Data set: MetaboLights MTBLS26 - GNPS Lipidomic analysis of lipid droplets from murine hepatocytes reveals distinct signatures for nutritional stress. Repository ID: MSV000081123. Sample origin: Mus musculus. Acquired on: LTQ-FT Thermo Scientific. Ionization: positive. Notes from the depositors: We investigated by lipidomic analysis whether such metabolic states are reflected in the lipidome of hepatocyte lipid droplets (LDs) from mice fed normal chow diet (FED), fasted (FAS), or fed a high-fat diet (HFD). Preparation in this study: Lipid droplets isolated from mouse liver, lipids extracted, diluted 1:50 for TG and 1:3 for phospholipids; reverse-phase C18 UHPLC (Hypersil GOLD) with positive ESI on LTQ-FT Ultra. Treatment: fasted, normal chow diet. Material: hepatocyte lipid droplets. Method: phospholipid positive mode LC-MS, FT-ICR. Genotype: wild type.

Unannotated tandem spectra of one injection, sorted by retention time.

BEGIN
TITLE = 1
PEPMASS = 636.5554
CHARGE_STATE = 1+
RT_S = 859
#1 mz 337.254 intens 24
#2 mz 338.295 intens 4
#3 mz 339.248 intens 24
#4 mz 601.391 intens 83
#5 mz 618.445 intens 12
#6 mz 619.441 intens 100
END

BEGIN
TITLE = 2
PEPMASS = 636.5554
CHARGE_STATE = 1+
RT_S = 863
#1 mz 337.218 intens 25
#2 mz 338.332 intens 5
#3 mz 339.262 intens 27
#4 mz 600.437 intens 6
#5 mz 601.461 intens 77
#6 mz 618.447 intens 30
#7 mz 619.441 intens 100
END

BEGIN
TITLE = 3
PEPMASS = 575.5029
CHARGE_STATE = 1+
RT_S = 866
#1 mz 134.984 intens 12
#2 mz 149.111 intens 20
#3 mz 161.009 intens 17
#4 mz 163.195 intens 25
#5 mz 175.063 intens 18
#6 mz 237.130 intens 14
#7 mz 239.047 intens 21
#8 mz 245.160 intens 33
#9 mz 263.142 intens 64
#10 mz 265.197 intens 16
#11 mz 301.177 intens 14
#12 mz 313.225 intens 77
#13 mz 319.222 intens 100
#14 mz 501.420 intens 22
END

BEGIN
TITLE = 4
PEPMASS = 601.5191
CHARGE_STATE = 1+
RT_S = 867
#1 mz 149.018 intens 20
#2 mz 175.043 intens 21
#3 mz 245.152 intens 33
#4 mz 247.183 intens 19
#5 mz 263.154 intens 64
#6 mz 265.177 intens 58
#7 mz 319.190 intens 100
#8 mz 320.186 intens 25
#9 mz 321.213 intens 19
#10 mz 337.207 intens 25
#11 mz 339.198 intens 59
#12 mz 509.429 intens 26
#13 mz 527.435 intens 43
#14 mz 545.462 intens 38
END

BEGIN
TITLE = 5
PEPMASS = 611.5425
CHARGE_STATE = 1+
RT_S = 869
#1 mz 160.153 intens 6
#2 mz 201.194 intens 5
#3 mz 244.831 intens 5
#4 mz 297.274 intens 5
#5 mz 305.293 intens 8
#6 mz 313.137 intens 60
#7 mz 314.340 intens 63
#8 mz 336.824 intens 12
#9 mz 337.392 intens 36
#10 mz 338.171 intens 22
#11 mz 355.207 intens 6
#12 mz 576.401 intens 100
#13 mz 593.999 intens 26
#14 mz 594.532 intens 12
END

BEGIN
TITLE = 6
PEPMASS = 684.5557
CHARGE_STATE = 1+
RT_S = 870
#1 mz 221.229 intens 3
#2 mz 227.236 intens 4
#3 mz 266.967 intens 5
#4 mz 281.076 intens 3
#5 mz 293.117 intens 10
#6 mz 311.229 intens 15
#7 mz 337.310 intens 11
#8 mz 339.244 intens 100
#9 mz 341.069 intens 17
#10 mz 355.040 intens 13
#11 mz 385.094 intens 11
#12 mz 428.960 intens 81
#13 mz 649.478 intens 11
#14 mz 667.429 intens 41
END

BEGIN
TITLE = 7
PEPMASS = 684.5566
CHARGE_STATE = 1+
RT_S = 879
#1 mz 267.112 intens 3
#2 mz 311.189 intens 4
#3 mz 337.219 intens 3
#4 mz 339.252 intens 23
#5 mz 341.014 intens 25
#6 mz 354.979 intens 18
#7 mz 428.359 intens 4
#8 mz 428.945 intens 100
#9 mz 667.490 intens 12
END

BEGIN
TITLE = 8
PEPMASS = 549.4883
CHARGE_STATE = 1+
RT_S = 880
#1 mz 134.983 intens 28
#2 mz 136.982 intens 17
#3 mz 148.974 intens 17
#4 mz 163.001 intens 9
#5 mz 211.017 intens 11
#6 mz 219.117 intens 30
#7 mz 237.099 intens 100
#8 mz 239.038 intens 33
#9 mz 264.208 intens 18
#10 mz 265.174 intens 40
#11 mz 285.199 intens 8
#12 mz 293.263 intens 11
#13 mz 313.191 intens 51
#14 mz 475.386 intens 19
END

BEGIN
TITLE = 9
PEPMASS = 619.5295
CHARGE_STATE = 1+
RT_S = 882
#1 mz 287.147 intens 7
#2 mz 288.151 intens 7
#3 mz 313.252 intens 5
#4 mz 314.195 intens 5
#5 mz 337.219 intens 5
#6 mz 339.258 intens 4
#7 mz 509.426 intens 5
#8 mz 526.453 intens 8
#9 mz 527.423 intens 35
#10 mz 544.507 intens 5
#11 mz 545.443 intens 23
#12 mz 583.459 intens 4
#13 mz 600.488 intens 46
#14 mz 601.470 intens 100
END

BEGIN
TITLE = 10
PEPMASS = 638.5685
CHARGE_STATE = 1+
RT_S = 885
#1 mz 304.373 intens 6
#2 mz 311.271 intens 31
#3 mz 337.330 intens 10
#4 mz 338.245 intens 15
#5 mz 339.141 intens 61
#6 mz 339.823 intens 12
#7 mz 358.359 intens 8
#8 mz 359.329 intens 10
#9 mz 360.399 intens 10
#10 mz 383.356 intens 7
#11 mz 397.306 intens 8
#12 mz 603.501 intens 100
#13 mz 620.541 intens 9
#14 mz 621.458 intens 83
END

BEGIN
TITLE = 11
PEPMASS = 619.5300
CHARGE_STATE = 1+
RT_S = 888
#1 mz 287.191 intens 7
#2 mz 288.180 intens 6
#3 mz 313.229 intens 5
#4 mz 314.205 intens 4
#5 mz 337.226 intens 4
#6 mz 339.237 intens 5
#7 mz 447.307 intens 3
#8 mz 509.401 intens 5
#9 mz 526.504 intens 5
#10 mz 527.429 intens 38
#11 mz 545.411 intens 25
#12 mz 583.440 intens 6
#13 mz 600.493 intens 39
#14 mz 601.457 intens 100
END

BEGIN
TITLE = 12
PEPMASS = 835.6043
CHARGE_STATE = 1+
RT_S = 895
#1 mz 235.017 intens 4
#2 mz 497.011 intens 4
#3 mz 506.470 intens 32
#4 mz 507.606 intens 12
#5 mz 524.367 intens 100
#6 mz 525.543 intens 20
#7 mz 550.361 intens 85
#8 mz 551.429 intens 24
#9 mz 568.458 intens 28
#10 mz 651.142 intens 6
#11 mz 652.771 intens 6
#12 mz 665.713 intens 9
#13 mz 666.367 intens 3
#14 mz 775.479 intens 6
END

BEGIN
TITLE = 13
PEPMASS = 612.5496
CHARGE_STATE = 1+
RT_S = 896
#1 mz 264.121 intens 8
#2 mz 312.369 intens 5
#3 mz 313.184 intens 62
#4 mz 314.146 intens 48
#5 mz 315.203 intens 46
#6 mz 330.992 intens 5
#7 mz 337.222 intens 9
#8 mz 338.215 intens 35
#9 mz 339.261 intens 58
#10 mz 341.339 intens 8
#11 mz 577.439 intens 100
#12 mz 593.956 intens 3
#13 mz 594.621 intens 9
#14 mz 595.351 intens 44
END

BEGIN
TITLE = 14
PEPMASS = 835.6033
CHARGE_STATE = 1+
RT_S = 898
#1 mz 207.169 intens 5
#2 mz 450.410 intens 8
#3 mz 506.310 intens 47
#4 mz 507.512 intens 13
#5 mz 524.256 intens 100
#6 mz 525.404 intens 21
#7 mz 550.289 intens 69
#8 mz 551.441 intens 26
#9 mz 568.395 intens 7
#10 mz 569.209 intens 4
#11 mz 651.310 intens 21
#12 mz 737.452 intens 6
#13 mz 775.596 intens 10
#14 mz 776.328 intens 7
END

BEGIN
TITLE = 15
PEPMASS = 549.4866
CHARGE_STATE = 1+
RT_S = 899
#1 mz 134.963 intens 24
#2 mz 137.094 intens 15
#3 mz 149.009 intens 19
#4 mz 163.013 intens 8
#5 mz 211.076 intens 12
#6 mz 219.059 intens 32
#7 mz 237.108 intens 100
#8 mz 239.023 intens 31
#9 mz 264.225 intens 32
#10 mz 265.208 intens 39
#11 mz 285.199 intens 8
#12 mz 313.192 intens 61
#13 mz 475.385 intens 12
#14 mz 531.373 intens 16
END

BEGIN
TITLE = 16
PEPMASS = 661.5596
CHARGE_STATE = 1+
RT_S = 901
#1 mz 339.324 intens 26
#2 mz 339.932 intens 39
#3 mz 388.317 intens 50
#4 mz 487.279 intens 26
#5 mz 503.273 intens 5
#6 mz 644.483 intens 100
END

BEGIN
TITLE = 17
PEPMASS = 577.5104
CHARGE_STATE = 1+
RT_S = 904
#1 mz 135.069 intens 24
#2 mz 163.009 intens 30
#3 mz 239.021 intens 42
#4 mz 245.165 intens 26
#5 mz 247.189 intens 36
#6 mz 263.162 intens 52
#7 mz 264.176 intens 62
#8 mz 265.177 intens 100
#9 mz 313.232 intens 56
#10 mz 314.229 intens 57
#11 mz 319.175 intens 62
#12 mz 320.208 intens 86
#13 mz 321.197 intens 43
#14 mz 503.514 intens 30
END

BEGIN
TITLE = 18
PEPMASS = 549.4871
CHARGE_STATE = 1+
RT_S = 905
#1 mz 134.998 intens 27
#2 mz 137.015 intens 12
#3 mz 148.999 intens 20
#4 mz 162.989 intens 10
#5 mz 210.994 intens 14
#6 mz 219.130 intens 32
#7 mz 237.148 intens 100
#8 mz 239.060 intens 33
#9 mz 247.166 intens 8
#10 mz 264.221 intens 22
#11 mz 265.168 intens 38
#12 mz 293.245 intens 12
#13 mz 313.225 intens 52
#14 mz 475.407 intens 16
END

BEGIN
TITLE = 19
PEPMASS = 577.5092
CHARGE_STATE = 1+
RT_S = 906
#1 mz 163.079 intens 27
#2 mz 239.065 intens 43
#3 mz 245.162 intens 25
#4 mz 246.143 intens 31
#5 mz 247.191 intens 27
#6 mz 263.173 intens 53
#7 mz 264.178 intens 58
#8 mz 265.178 intens 88
#9 mz 313.239 intens 63
#10 mz 314.227 intens 51
#11 mz 319.217 intens 77
#12 mz 320.186 intens 100
#13 mz 321.179 intens 42
#14 mz 502.454 intens 29
END

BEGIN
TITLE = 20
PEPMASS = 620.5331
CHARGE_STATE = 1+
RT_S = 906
#1 mz 337.267 intens 4
#2 mz 339.289 intens 4
#3 mz 509.420 intens 5
#4 mz 510.404 intens 4
#5 mz 527.462 intens 38
#6 mz 528.459 intens 23
#7 mz 545.454 intens 27
#8 mz 546.415 intens 18
#9 mz 583.397 intens 6
#10 mz 601.496 intens 100
#11 mz 602.469 intens 65
END

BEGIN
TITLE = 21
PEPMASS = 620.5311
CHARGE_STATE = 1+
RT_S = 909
#1 mz 337.250 intens 5
#2 mz 339.245 intens 5
#3 mz 509.398 intens 6
#4 mz 510.413 intens 3
#5 mz 527.438 intens 40
#6 mz 528.462 intens 24
#7 mz 545.395 intens 25
#8 mz 546.384 intens 15
#9 mz 583.439 intens 5
#10 mz 584.444 intens 4
#11 mz 601.471 intens 100
#12 mz 602.472 intens 70
END

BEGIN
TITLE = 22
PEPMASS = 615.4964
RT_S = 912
#1 mz 303.181 intens 30
#2 mz 313.158 intens 19
#3 mz 335.224 intens 11
#4 mz 337.318 intens 23
#5 mz 359.225 intens 100
#6 mz 460.388 intens 4
#7 mz 503.144 intens 4
#8 mz 559.379 intens 4
#9 mz 579.361 intens 3
#10 mz 597.011 intens 6
#11 mz 597.572 intens 14
END

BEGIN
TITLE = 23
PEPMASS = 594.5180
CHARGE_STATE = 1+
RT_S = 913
#1 mz 166.914 intens 5
#2 mz 245.181 intens 11
#3 mz 257.325 intens 5
#4 mz 258.260 intens 9
#5 mz 263.114 intens 14
#6 mz 264.261 intens 6
#7 mz 313.283 intens 21
#8 mz 314.231 intens 25
#9 mz 337.135 intens 28
#10 mz 338.349 intens 18
#11 mz 398.277 intens 8
#12 mz 520.706 intens 17
#13 mz 551.772 intens 5
#14 mz 576.468 intens 100
END

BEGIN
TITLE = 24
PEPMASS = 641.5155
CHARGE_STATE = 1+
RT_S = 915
#1 mz 293.170 intens 5
#2 mz 303.220 intens 28
#3 mz 305.176 intens 5
#4 mz 311.253 intens 6
#5 mz 313.208 intens 4
#6 mz 327.219 intens 4
#7 mz 337.239 intens 21
#8 mz 339.277 intens 21
#9 mz 355.323 intens 11
#10 mz 359.227 intens 100
#11 mz 361.178 intens 49
#12 mz 622.685 intens 5
#13 mz 623.395 intens 7
END

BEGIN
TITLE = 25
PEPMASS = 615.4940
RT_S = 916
#1 mz 257.185 intens 4
#2 mz 259.311 intens 5
#3 mz 279.292 intens 6
#4 mz 303.162 intens 16
#5 mz 313.142 intens 12
#6 mz 333.375 intens 4
#7 mz 335.270 intens 16
#8 mz 337.312 intens 25
#9 mz 359.190 intens 100
#10 mz 361.290 intens 4
#11 mz 505.493 intens 4
#12 mz 523.578 intens 10
#13 mz 559.629 intens 3
#14 mz 597.529 intens 15
END

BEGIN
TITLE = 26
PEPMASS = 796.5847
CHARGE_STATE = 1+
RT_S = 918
#1 mz 183.968 intens 23
#2 mz 341.258 intens 10
#3 mz 627.409 intens 100
#4 mz 641.395 intens 5
#5 mz 655.445 intens 23
END

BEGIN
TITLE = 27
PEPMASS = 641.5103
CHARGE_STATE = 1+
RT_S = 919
#1 mz 283.154 intens 3
#2 mz 293.170 intens 4
#3 mz 303.161 intens 26
#4 mz 311.170 intens 10
#5 mz 313.317 intens 7
#6 mz 337.199 intens 18
#7 mz 339.217 intens 22
#8 mz 355.392 intens 9
#9 mz 359.218 intens 100
#10 mz 361.275 intens 23
#11 mz 623.194 intens 6
END

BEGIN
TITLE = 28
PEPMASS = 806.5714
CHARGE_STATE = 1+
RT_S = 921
#1 mz 183.986 intens 78
#2 mz 623.412 intens 9
#3 mz 651.523 intens 13
#4 mz 665.329 intens 32
#5 mz 706.436 intens 8
#6 mz 747.362 intens 100
#7 mz 749.291 intens 12
#8 mz 763.267 intens 24
END

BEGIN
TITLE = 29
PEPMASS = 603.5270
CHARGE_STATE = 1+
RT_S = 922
#1 mz 149.023 intens 23
#2 mz 247.190 intens 28
#3 mz 263.173 intens 50
#4 mz 264.182 intens 41
#5 mz 265.203 intens 100
#6 mz 266.228 intens 51
#7 mz 319.207 intens 73
#8 mz 320.228 intens 81
#9 mz 321.234 intens 31
#10 mz 339.228 intens 44
#11 mz 340.197 intens 40
#12 mz 528.447 intens 52
#13 mz 529.418 intens 25
#14 mz 546.384 intens 34
END

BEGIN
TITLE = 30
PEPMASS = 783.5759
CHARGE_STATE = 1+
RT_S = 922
#1 mz 183.927 intens 100
#2 mz 185.134 intens 9
#3 mz 527.173 intens 5
#4 mz 600.265 intens 3
#5 mz 602.200 intens 4
#6 mz 603.651 intens 4
#7 mz 620.680 intens 11
#8 mz 628.218 intens 7
#9 mz 628.755 intens 22
#10 mz 724.277 intens 25
#11 mz 766.976 intens 10
END

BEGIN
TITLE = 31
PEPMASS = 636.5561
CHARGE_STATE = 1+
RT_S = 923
#1 mz 337.234 intens 31
#2 mz 339.201 intens 31
#3 mz 601.470 intens 100
#4 mz 619.401 intens 86
END

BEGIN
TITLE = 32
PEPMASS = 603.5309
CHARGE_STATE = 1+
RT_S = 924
#1 mz 148.990 intens 29
#2 mz 245.134 intens 30
#3 mz 247.177 intens 34
#4 mz 263.154 intens 51
#5 mz 264.192 intens 50
#6 mz 265.197 intens 100
#7 mz 266.168 intens 51
#8 mz 319.187 intens 81
#9 mz 320.242 intens 82
#10 mz 321.226 intens 28
#11 mz 339.233 intens 53
#12 mz 340.269 intens 61
#13 mz 528.513 intens 50
#14 mz 546.450 intens 36
END

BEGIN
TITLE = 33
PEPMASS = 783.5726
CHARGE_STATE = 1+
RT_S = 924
#1 mz 183.973 intens 100
#2 mz 184.841 intens 11
#3 mz 416.010 intens 5
#4 mz 600.187 intens 3
#5 mz 601.638 intens 6
#6 mz 628.580 intens 33
#7 mz 642.525 intens 8
#8 mz 724.303 intens 9
#9 mz 725.170 intens 4
END

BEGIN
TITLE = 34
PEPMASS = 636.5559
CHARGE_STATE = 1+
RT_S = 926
#1 mz 337.187 intens 30
#2 mz 339.215 intens 30
#3 mz 601.453 intens 100
#4 mz 619.436 intens 84
END

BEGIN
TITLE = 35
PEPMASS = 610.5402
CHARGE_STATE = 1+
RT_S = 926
#1 mz 263.117 intens 7
#2 mz 311.180 intens 3
#3 mz 313.220 intens 100
#4 mz 331.146 intens 4
#5 mz 337.253 intens 53
#6 mz 339.260 intens 4
#7 mz 575.436 intens 73
#8 mz 593.185 intens 30
END

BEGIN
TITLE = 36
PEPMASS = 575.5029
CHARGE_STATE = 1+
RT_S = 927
#1 mz 133.066 intens 9
#2 mz 134.976 intens 12
#3 mz 146.962 intens 14
#4 mz 149.017 intens 18
#5 mz 160.983 intens 11
#6 mz 163.041 intens 21
#7 mz 175.063 intens 16
#8 mz 239.027 intens 20
#9 mz 245.183 intens 29
#10 mz 263.147 intens 64
#11 mz 301.186 intens 11
#12 mz 313.232 intens 94
#13 mz 319.179 intens 100
#14 mz 501.404 intens 20
END

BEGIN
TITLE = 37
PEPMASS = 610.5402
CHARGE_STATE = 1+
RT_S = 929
#1 mz 263.096 intens 7
#2 mz 313.215 intens 100
#3 mz 330.969 intens 3
#4 mz 337.221 intens 55
#5 mz 339.230 intens 4
#6 mz 575.412 intens 75
#7 mz 592.781 intens 8
#8 mz 593.374 intens 24
END

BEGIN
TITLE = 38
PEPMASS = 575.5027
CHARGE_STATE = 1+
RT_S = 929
#1 mz 134.999 intens 11
#2 mz 146.951 intens 13
#3 mz 148.968 intens 18
#4 mz 161.038 intens 14
#5 mz 162.973 intens 20
#6 mz 175.036 intens 14
#7 mz 177.114 intens 12
#8 mz 239.078 intens 24
#9 mz 245.133 intens 27
#10 mz 263.125 intens 63
#11 mz 301.182 intens 11
#12 mz 313.213 intens 85
#13 mz 319.209 intens 100
#14 mz 501.416 intens 22
END

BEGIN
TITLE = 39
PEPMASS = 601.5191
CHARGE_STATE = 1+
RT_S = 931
#1 mz 149.036 intens 19
#2 mz 161.019 intens 18
#3 mz 163.015 intens 19
#4 mz 175.034 intens 16
#5 mz 245.152 intens 34
#6 mz 247.168 intens 21
#7 mz 263.137 intens 59
#8 mz 265.176 intens 81
#9 mz 319.209 intens 100
#10 mz 337.183 intens 31
#11 mz 339.218 intens 81
#12 mz 509.433 intens 20
#13 mz 527.414 intens 50
#14 mz 545.460 intens 36
END

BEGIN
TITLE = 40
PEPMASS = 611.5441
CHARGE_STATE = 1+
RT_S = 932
#1 mz 262.046 intens 34
#2 mz 263.216 intens 25
#3 mz 283.328 intens 44
#4 mz 313.291 intens 87
#5 mz 314.363 intens 48
#6 mz 337.217 intens 71
#7 mz 338.277 intens 32
#8 mz 355.034 intens 24
#9 mz 355.983 intens 86
#10 mz 371.863 intens 42
#11 mz 555.721 intens 24
#12 mz 576.625 intens 100
#13 mz 584.375 intens 27
#14 mz 593.580 intens 42
END

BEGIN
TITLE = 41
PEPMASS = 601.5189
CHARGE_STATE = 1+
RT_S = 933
#1 mz 148.995 intens 23
#2 mz 163.061 intens 19
#3 mz 175.058 intens 17
#4 mz 245.196 intens 34
#5 mz 247.145 intens 21
#6 mz 263.175 intens 62
#7 mz 265.165 intens 78
#8 mz 319.188 intens 100
#9 mz 321.258 intens 18
#10 mz 337.181 intens 28
#11 mz 339.236 intens 82
#12 mz 509.330 intens 18
#13 mz 527.440 intens 45
#14 mz 545.416 intens 45
END

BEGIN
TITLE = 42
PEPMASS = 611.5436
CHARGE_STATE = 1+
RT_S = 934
#1 mz 263.247 intens 28
#2 mz 267.106 intens 25
#3 mz 282.188 intens 17
#4 mz 313.251 intens 40
#5 mz 314.209 intens 63
#6 mz 337.385 intens 21
#7 mz 338.230 intens 21
#8 mz 355.118 intens 28
#9 mz 356.012 intens 100
#10 mz 501.398 intens 35
#11 mz 555.884 intens 25
#12 mz 576.619 intens 31
#13 mz 593.632 intens 16
#14 mz 594.465 intens 18
END

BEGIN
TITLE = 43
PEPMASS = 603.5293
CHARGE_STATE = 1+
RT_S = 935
#1 mz 148.990 intens 20
#2 mz 247.160 intens 29
#3 mz 263.152 intens 37
#4 mz 264.148 intens 30
#5 mz 265.189 intens 100
#6 mz 266.168 intens 33
#7 mz 319.189 intens 51
#8 mz 320.226 intens 57
#9 mz 321.222 intens 24
#10 mz 339.229 intens 48
#11 mz 340.260 intens 28
#12 mz 528.476 intens 36
#13 mz 529.457 intens 23
#14 mz 546.446 intens 21
END

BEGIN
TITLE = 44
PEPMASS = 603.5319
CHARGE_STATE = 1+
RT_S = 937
#1 mz 245.171 intens 19
#2 mz 247.160 intens 26
#3 mz 263.141 intens 33
#4 mz 264.149 intens 24
#5 mz 265.193 intens 100
#6 mz 266.154 intens 29
#7 mz 319.179 intens 44
#8 mz 320.256 intens 46
#9 mz 321.250 intens 23
#10 mz 339.214 intens 42
#11 mz 340.273 intens 25
#12 mz 528.440 intens 27
#13 mz 529.463 intens 24
#14 mz 546.469 intens 21
END

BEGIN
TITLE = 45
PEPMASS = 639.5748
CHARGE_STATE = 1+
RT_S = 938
#1 mz 283.350 intens 31
#2 mz 303.123 intens 30
#3 mz 311.350 intens 31
#4 mz 327.381 intens 16
#5 mz 337.299 intens 58
#6 mz 339.205 intens 32
#7 mz 340.178 intens 32
#8 mz 359.277 intens 100
#9 mz 361.284 intens 30
#10 mz 383.417 intens 17
#11 mz 604.214 intens 48
#12 mz 604.734 intens 39
#13 mz 621.500 intens 17
#14 mz 622.456 intens 21
END

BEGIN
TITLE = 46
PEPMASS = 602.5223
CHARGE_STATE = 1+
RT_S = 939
#1 mz 148.994 intens 21
#2 mz 163.055 intens 20
#3 mz 245.170 intens 34
#4 mz 247.154 intens 19
#5 mz 263.178 intens 59
#6 mz 265.178 intens 64
#7 mz 266.192 intens 17
#8 mz 319.228 intens 100
#9 mz 320.201 intens 23
#10 mz 337.180 intens 23
#11 mz 339.231 intens 56
#12 mz 527.421 intens 31
#13 mz 528.411 intens 21
#14 mz 545.447 intens 21
END

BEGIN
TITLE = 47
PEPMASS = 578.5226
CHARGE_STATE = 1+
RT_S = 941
#1 mz 135.046 intens 13
#2 mz 149.034 intens 12
#3 mz 239.045 intens 34
#4 mz 240.043 intens 12
#5 mz 247.156 intens 27
#6 mz 248.197 intens 13
#7 mz 265.193 intens 100
#8 mz 266.178 intens 49
#9 mz 313.211 intens 22
#10 mz 314.262 intens 17
#11 mz 321.226 intens 14
#12 mz 322.246 intens 10
#13 mz 503.483 intens 11
#14 mz 504.389 intens 11
END

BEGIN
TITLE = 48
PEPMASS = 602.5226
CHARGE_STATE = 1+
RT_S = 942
#1 mz 149.010 intens 21
#2 mz 163.047 intens 24
#3 mz 175.048 intens 19
#4 mz 245.164 intens 31
#5 mz 247.141 intens 22
#6 mz 263.154 intens 63
#7 mz 265.189 intens 61
#8 mz 319.217 intens 100
#9 mz 320.225 intens 20
#10 mz 337.203 intens 27
#11 mz 339.238 intens 53
#12 mz 527.451 intens 37
#13 mz 528.481 intens 21
#14 mz 545.446 intens 27
END

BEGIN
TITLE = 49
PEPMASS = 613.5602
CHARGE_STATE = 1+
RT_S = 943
#1 mz 182.996 intens 8
#2 mz 264.309 intens 45
#3 mz 269.083 intens 9
#4 mz 287.172 intens 11
#5 mz 314.123 intens 18
#6 mz 327.278 intens 100
#7 mz 333.286 intens 9
#8 mz 337.354 intens 8
#9 mz 339.213 intens 10
#10 mz 353.028 intens 11
#11 mz 359.305 intens 12
#12 mz 521.591 intens 10
#13 mz 539.484 intens 8
#14 mz 595.931 intens 9
END

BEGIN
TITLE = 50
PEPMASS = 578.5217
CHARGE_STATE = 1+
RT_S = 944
#1 mz 134.999 intens 16
#2 mz 149.000 intens 17
#3 mz 151.040 intens 10
#4 mz 165.040 intens 9
#5 mz 239.042 intens 32
#6 mz 240.120 intens 14
#7 mz 247.174 intens 26
#8 mz 248.185 intens 18
#9 mz 265.173 intens 100
#10 mz 266.172 intens 46
#11 mz 313.232 intens 27
#12 mz 314.224 intens 18
#13 mz 321.255 intens 21
#14 mz 504.403 intens 10
END

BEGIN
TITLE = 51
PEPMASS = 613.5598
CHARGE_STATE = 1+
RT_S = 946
#1 mz 148.960 intens 21
#2 mz 237.256 intens 16
#3 mz 264.324 intens 82
#4 mz 277.199 intens 19
#5 mz 313.348 intens 14
#6 mz 327.324 intens 100
#7 mz 333.324 intens 19
#8 mz 337.268 intens 11
#9 mz 339.341 intens 20
#10 mz 359.129 intens 40
#11 mz 429.358 intens 11
#12 mz 578.547 intens 21
#13 mz 595.285 intens 13
#14 mz 596.351 intens 21
END

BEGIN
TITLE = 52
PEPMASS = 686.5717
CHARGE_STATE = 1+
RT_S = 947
#1 mz 192.952 intens 13
#2 mz 311.000 intens 5
#3 mz 313.706 intens 30
#4 mz 341.340 intens 100
#5 mz 342.862 intens 13
#6 mz 357.315 intens 29
#7 mz 385.260 intens 51
#8 mz 428.964 intens 13
#9 mz 570.545 intens 17
#10 mz 651.364 intens 7
#11 mz 668.273 intens 7
#12 mz 669.461 intens 81
END

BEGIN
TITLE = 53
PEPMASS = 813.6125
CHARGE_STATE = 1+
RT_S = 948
#1 mz 183.987 intens 100
#2 mz 184.961 intens 42
#3 mz 186.091 intens 25
#4 mz 187.055 intens 4
#5 mz 529.509 intens 4
END

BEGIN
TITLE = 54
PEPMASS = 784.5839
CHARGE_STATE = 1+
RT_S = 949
#1 mz 184.026 intens 100
#2 mz 185.083 intens 6
#3 mz 599.650 intens 19
#4 mz 603.695 intens 30
#5 mz 621.464 intens 5
#6 mz 725.524 intens 60
END

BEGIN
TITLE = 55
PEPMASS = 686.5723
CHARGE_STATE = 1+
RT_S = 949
#1 mz 199.018 intens 4
#2 mz 293.148 intens 5
#3 mz 311.348 intens 7
#4 mz 339.242 intens 6
#5 mz 341.335 intens 100
#6 mz 351.175 intens 3
#7 mz 385.363 intens 10
#8 mz 430.155 intens 7
#9 mz 431.272 intens 5
#10 mz 651.458 intens 7
#11 mz 652.009 intens 4
#12 mz 669.517 intens 43
END

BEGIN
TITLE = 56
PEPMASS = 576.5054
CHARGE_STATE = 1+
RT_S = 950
#1 mz 135.011 intens 15
#2 mz 149.009 intens 20
#3 mz 162.995 intens 20
#4 mz 175.068 intens 18
#5 mz 239.079 intens 23
#6 mz 245.113 intens 29
#7 mz 263.149 intens 61
#8 mz 264.154 intens 39
#9 mz 313.194 intens 53
#10 mz 314.243 intens 24
#11 mz 319.202 intens 100
#12 mz 320.225 intens 44
#13 mz 501.409 intens 13
#14 mz 502.402 intens 14
END

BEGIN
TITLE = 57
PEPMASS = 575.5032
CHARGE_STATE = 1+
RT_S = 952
#1 mz 134.977 intens 13
#2 mz 146.963 intens 13
#3 mz 149.019 intens 18
#4 mz 161.021 intens 14
#5 mz 162.988 intens 18
#6 mz 175.061 intens 14
#7 mz 237.094 intens 11
#8 mz 239.066 intens 24
#9 mz 245.130 intens 32
#10 mz 263.167 intens 69
#11 mz 265.211 intens 14
#12 mz 313.187 intens 79
#13 mz 319.200 intens 100
#14 mz 501.375 intens 23
END

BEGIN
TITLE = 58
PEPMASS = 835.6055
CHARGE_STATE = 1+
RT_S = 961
#1 mz 506.506 intens 17
#2 mz 524.177 intens 18
#3 mz 525.512 intens 29
#4 mz 537.148 intens 15
#5 mz 550.321 intens 33
#6 mz 551.222 intens 19
#7 mz 553.302 intens 14
#8 mz 567.513 intens 12
#9 mz 680.467 intens 27
#10 mz 694.466 intens 44
#11 mz 775.347 intens 35
#12 mz 776.381 intens 100
#13 mz 787.769 intens 14
#14 mz 817.732 intens 10
END

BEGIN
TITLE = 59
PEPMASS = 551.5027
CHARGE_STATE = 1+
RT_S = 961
#1 mz 136.996 intens 15
#2 mz 138.838 intens 4
#3 mz 150.968 intens 16
#4 mz 165.072 intens 10
#5 mz 221.163 intens 11
#6 mz 239.049 intens 100
#7 mz 257.122 intens 3
#8 mz 295.259 intens 6
#9 mz 297.236 intens 5
END

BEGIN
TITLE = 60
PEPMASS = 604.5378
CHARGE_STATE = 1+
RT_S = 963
#1 mz 149.045 intens 10
#2 mz 163.028 intens 8
#3 mz 247.164 intens 29
#4 mz 263.146 intens 9
#5 mz 264.187 intens 11
#6 mz 265.188 intens 100
#7 mz 266.172 intens 21
#8 mz 319.175 intens 9
#9 mz 321.232 intens 17
#10 mz 339.210 intens 27
#11 mz 340.253 intens 9
#12 mz 341.277 intens 6
#13 mz 529.452 intens 17
#14 mz 530.585 intens 6
END
